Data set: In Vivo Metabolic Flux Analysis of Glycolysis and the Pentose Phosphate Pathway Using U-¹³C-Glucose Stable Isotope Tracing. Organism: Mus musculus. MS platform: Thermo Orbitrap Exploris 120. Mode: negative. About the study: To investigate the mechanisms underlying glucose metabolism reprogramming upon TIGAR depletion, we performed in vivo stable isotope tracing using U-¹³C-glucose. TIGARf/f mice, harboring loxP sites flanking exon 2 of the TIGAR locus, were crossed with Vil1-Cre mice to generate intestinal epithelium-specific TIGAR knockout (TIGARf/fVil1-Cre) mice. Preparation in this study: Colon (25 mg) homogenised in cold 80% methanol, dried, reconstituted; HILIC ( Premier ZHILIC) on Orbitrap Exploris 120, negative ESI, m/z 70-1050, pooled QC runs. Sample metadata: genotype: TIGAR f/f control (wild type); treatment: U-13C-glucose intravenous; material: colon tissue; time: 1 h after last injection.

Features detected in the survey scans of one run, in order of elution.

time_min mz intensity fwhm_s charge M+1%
5.57 192.9114 3.3e5 4 - -
5.57 176.8953 2.9e5 4 - -
5.57 273.8831 1.7e5 3 1 15
5.58 87.0087 5.0e5 3 - -
5.58 229.0830 2.4e5 2 - -
5.58 158.9391 2.3e5 2 - -
5.58 115.0037 1.0e6 1 1 5
5.58 173.0092 4.4e5 2 - -
5.59 172.9548 9.3e5 1 - -
5.59 100.9336 3.7e5 1 - -
5.59 207.0146 1.5e6 2 1 7
5.59 328.9373 1.1e6 1 - -
5.59 342.9528 1.0e6 1 - -
5.59 274.8723 9.1e5 1 - -
5.59 152.9863 6.8e5 1 - -
5.59 422.0261 5.1e5 1 - -
5.59 144.9235 4.7e5 1 - -
5.59 479.9486 3.5e5 1 - -
5.59 328.0345 3.4e5 1 - -
5.59 282.0290 3.4e5 2 - -
5.59 362.9864 3.0e5 2 - -
5.59 425.0380 2.2e5 1 - -
5.59 318.8768 2.1e5 1 - -
5.59 407.0277 1.9e5 1 - -
5.59 200.9497 1.8e5 1 - -
5.59 705.0359 1.7e5 2 - -
5.59 182.9969 1.7e5 2 - -
5.60 341.0044 6.2e5 2 - -
5.60 296.8201 5.5e5 1 - -
5.60 336.8875 3.9e5 1 - -
5.60 434.8642 3.5e5 1 - -
5.60 254.9133 3.4e5 4 - -
5.60 450.8382 2.5e5 1 - -
5.60 540.0539 2.4e5 2 - -
5.60 803.0131 2.4e5 2 - -
5.60 352.8612 2.3e5 1 - -
5.60 438.9818 2.1e5 1 - -
5.60 532.8411 2.1e5 2 - -
5.60 460.9634 1.8e5 2 - -
5.60 548.8156 1.7e5 1 - -
5.60 314.9054 1.6e6 2 - -
5.60 216.9285 1.4e6 3 - -
5.60 198.9179 8.4e5 3 - -
5.60 436.8279 5.6e5 2 - -
5.60 232.9024 4.1e5 3 - -
5.60 312.9774 3.0e5 1 - -
5.60 428.8562 2.6e5 2 - -
5.60 534.8048 2.1e5 2 - -
5.60 296.8948 2.1e5 2 - -
5.60 412.8697 2.0e5 2 - -
5.60 538.0471 2.0e5 2 1 50
5.60 330.8793 6.5e5 2 - -
5.60 610.7998 5.1e5 2 - -
5.60 462.9271 5.0e5 2 - -
5.60 412.8823 4.8e5 2 - -
5.60 428.8472 2.9e5 3 - -
5.60 202.9690 2.8e5 6 - -
5.60 105.0194 2.6e5 2 - -
5.61 402.9949 1.6e6 2 - -
5.61 390.9003 1.1e6 2 - -
5.61 487.1000 1.1e6 3 1 16
5.61 781.0307 3.6e5 2 1 18
5.61 547.1212 3.1e5 3 - -
5.61 398.8861 2.9e5 2 - -
5.61 879.0076 2.4e5 2 - -
5.61 452.8019 2.4e5 2 - -
5.61 586.8539 2.1e5 2 - -
5.61 498.8491 2.0e5 1 - -
5.61 252.9211 2.0e5 2 - -
5.61 526.8234 1.9e5 2 - -
5.61 418.8826 1.7e5 3 - -
5.61 376.9265 1.7e5 2 - -
5.61 166.9751 1.7e5 2 - -
5.61 652.7558 1.7e5 2 - -
5.61 236.9027 1.2e6 5 - -
5.61 683.0538 7.2e5 2 - -
5.61 178.9402 5.4e5 2 - -
5.61 298.8583 4.7e5 2 - -
5.61 260.9391 4.7e5 2 - -
5.61 488.8773 4.3e5 2 - -
5.61 732.7222 3.4e5 2 - -
5.61 554.7790 2.9e5 2 - -
5.61 634.7452 2.5e5 2 - -
5.61 448.9113 2.4e5 2 - -
5.61 976.9839 1.8e5 2 - -
5.62 618.0855 1.9e5 3 - -
5.62 232.0219 1.7e5 3 - -
5.62 174.9469 6.1e5 5 - -
5.62 645.9215 4.5e5 3 1 17
5.62 326.9889 2.4e5 2 - -
5.62 279.9491 1.6e5 2 - -
5.63 547.9447 2.2e5 3 - -
5.63 914.1290 1.9e5 2 - -
5.63 565.9553 1.8e5 3 - -
5.63 616.1500 9.9e5 3 - -
5.63 615.1465 8.8e5 3 - -
5.63 621.9757 4.8e5 3 1 24
5.63 203.0822 2.6e5 6 - -
5.63 743.8984 2.5e5 4 - -
5.63 290.9677 1.6e5 2 - -
